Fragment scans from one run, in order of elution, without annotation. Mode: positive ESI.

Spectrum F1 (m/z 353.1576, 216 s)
84.0805 5
129.1022 4
149.0082 5
169.0174 6
187.0249 5
205.0397 13
261.0640 5
353.1571 100

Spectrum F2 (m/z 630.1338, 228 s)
85.0276 6
129.1048 8
201.0089 4
289.0823 7
303.0502 100
304.0555 12
324.0204 8
331.1013 37
340.9997 4
360.1227 5
395.0262 7
399.0014 4

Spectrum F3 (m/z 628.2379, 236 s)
124.0383 8
136.0755 8
137.0591 44
163.0763 25
175.0759 100
176.0785 12
201.0898 9
226.1570 6
268.0840 15
269.0830 5
287.0553 5
317.0642 15
325.1400 13
326.0586 6
343.1574 6
451.2194 5
622.0356 14
625.0352 7

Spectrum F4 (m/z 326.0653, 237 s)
85.0291 10
233.0435 10
287.0547 100

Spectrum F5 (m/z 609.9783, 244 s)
70.0642 4
85.0282 4
86.0961 3
110.0724 4
129.0550 4
129.1037 8
153.0175 10
171.0281 3
177.0516 7
195.0262 6
229.1513 10
245.0465 3
263.0560 4
281.0617 4
301.0691 6
303.0862 100
304.0916 13
305.0865 3

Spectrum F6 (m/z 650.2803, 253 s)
120.0819 7
129.1002 7
145.0446 6
151.0386 5
271.0589 100
272.0616 20
569.2607 7
569.7634 5
650.2757 21

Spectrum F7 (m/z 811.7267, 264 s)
70.0654 7
104.0531 4
129.1002 5
141.1024 4
183.1500 11
212.1021 13
229.1543 100
230.1575 15
360.1933 7
534.2188 8
587.2480 4
605.2543 12
606.2532 4
647.3091 5
690.3451 11
700.3300 6
718.3389 22
719.3411 9

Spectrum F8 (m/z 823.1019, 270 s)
70.0642 9
133.0605 10
155.0802 13
183.1494 10
201.1217 9
203.0527 7
213.0860 14
217.1318 9
230.1138 100
231.1143 12
252.1333 12
300.1918 10
337.2242 30
338.2277 8
365.2188 19
399.2032 7
609.3401 10
618.3230 7

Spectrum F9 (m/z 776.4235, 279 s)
230.1161 21
245.1139 100
246.1169 18
296.1970 16
331.1583 25
342.1825 13
355.1607 9
357.0950 10
395.2653 8
455.2635 16
456.2711 8
583.3250 37
584.3239 9
626.3495 16
707.4077 11
708.4041 8
725.4194 29
726.4224 9

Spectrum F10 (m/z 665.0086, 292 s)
110.0734 4
129.1017 9
163.0521 4
606.2609 26
607.2619 10
622.0294 100
622.2264 14
623.0351 10
624.0354 5
640.2339 6
659.2048 5

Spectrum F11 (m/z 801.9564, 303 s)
169.1341 49
183.1497 31
197.1272 20
211.1442 26
338.1334 44
342.2400 60
343.2435 12
409.2076 55
410.2119 17
437.2029 100
438.2123 23
461.2678 13
550.2865 17
607.3096 12
657.3312 14
681.4193 17
683.3993 12
799.3986 23

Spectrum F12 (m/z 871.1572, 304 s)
199.1081 18
226.1205 18
227.1027 36
296.1965 12
340.1630 25
342.1806 13
344.1826 100
345.1860 17
453.2501 26
454.2452 14
455.2651 21
472.2910 10
583.3259 54
584.3276 20
635.3468 9
638.3539 16
653.3621 30
654.3643 10

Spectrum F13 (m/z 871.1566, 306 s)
197.1279 14
199.1045 17
226.1171 20
227.0995 33
340.1631 32
342.1854 21
344.1825 100
345.1856 20
427.2712 15
453.2443 22
454.2466 16
455.2620 15
583.3229 60
584.3267 27
635.3552 13
638.3515 17
653.3624 32
834.4714 13

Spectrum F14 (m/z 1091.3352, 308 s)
197.1327 10
227.1010 18
245.1261 10
296.1981 15
342.1790 11
344.1828 100
345.1857 19
455.2629 24
583.3256 66
584.3308 13
638.3535 17
682.3983 11
728.3992 12
926.4960 25
927.4977 17
1032.6038 11
1087.5292 11
1088.5360 9

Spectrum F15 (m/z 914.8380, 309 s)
150.0574 17
199.1067 25
227.1003 47
249.1251 25
326.1705 32
340.1634 39
425.2491 17
453.2464 35
455.2658 21
475.2225 100
476.2239 20
583.3231 63
584.3240 38
635.3442 17
638.3502 29
653.3622 54
654.3657 25
809.4201 17

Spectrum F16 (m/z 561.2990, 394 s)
86.0942 6
104.1069 32
146.9823 16
159.1171 6
341.1865 7
359.2579 5
505.2362 100
506.2380 15
524.3137 7

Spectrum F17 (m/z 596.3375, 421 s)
114.0905 56
125.0015 4
184.0731 100
385.2733 15
596.3353 8

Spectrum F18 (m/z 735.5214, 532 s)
184.0731 36
735.5261 100

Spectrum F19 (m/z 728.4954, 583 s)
184.0749 21
339.2885 7
365.1001 6
389.2477 5
589.5594 7
590.5701 5
728.4974 100

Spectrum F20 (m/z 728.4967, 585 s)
117.0895 5
184.0736 9
337.1030 10
337.2808 5
365.1092 7
505.3479 5
589.5577 6
728.4966 100

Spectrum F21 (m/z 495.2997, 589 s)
184.0737 4
270.3098 5
495.3004 100

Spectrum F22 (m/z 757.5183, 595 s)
184.0733 100
185.0760 5
618.6164 2
757.5186 21

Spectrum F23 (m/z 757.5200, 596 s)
184.0730 100
185.0773 4
757.5192 14

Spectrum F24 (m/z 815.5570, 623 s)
184.0730 100
185.0748 6
815.5624 33

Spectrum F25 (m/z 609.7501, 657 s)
280.2644 5
496.3243 4
609.7455 100

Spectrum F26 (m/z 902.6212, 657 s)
157.0990 2
186.1272 4
273.1849 3
447.2903 3
505.3340 4
563.3826 2
603.5321 3
621.4193 4
679.4590 2
737.4941 5
795.5381 4
853.5806 3
899.7568 3
902.6249 100

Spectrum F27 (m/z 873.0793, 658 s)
203.1308 5
417.2471 7
475.2911 4
533.3318 6
577.5125 5
592.3748 5
707.4525 4
873.0772 100

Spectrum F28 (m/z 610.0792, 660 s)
282.3184 8
563.3737 8
610.0824 100

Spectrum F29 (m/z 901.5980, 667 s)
87.0421 4
99.0802 2
117.0894 2
200.1231 3
417.2428 3
475.2865 3
533.3306 5
591.3729 6
649.4050 4
707.4583 4
765.4929 3
766.4963 2
824.5491 2
897.7596 2
898.7585 3
899.1198 4
899.7899 2
901.5978 100

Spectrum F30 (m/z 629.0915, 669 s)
117.0913 5
389.2612 4
438.2835 5
505.3296 5
563.3691 4
629.0932 100

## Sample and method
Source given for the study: food metagenome
Mass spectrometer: maXis
Run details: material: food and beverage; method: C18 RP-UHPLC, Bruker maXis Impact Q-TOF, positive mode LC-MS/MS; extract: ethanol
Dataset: Global Foodomics dataset 3500
MassIVE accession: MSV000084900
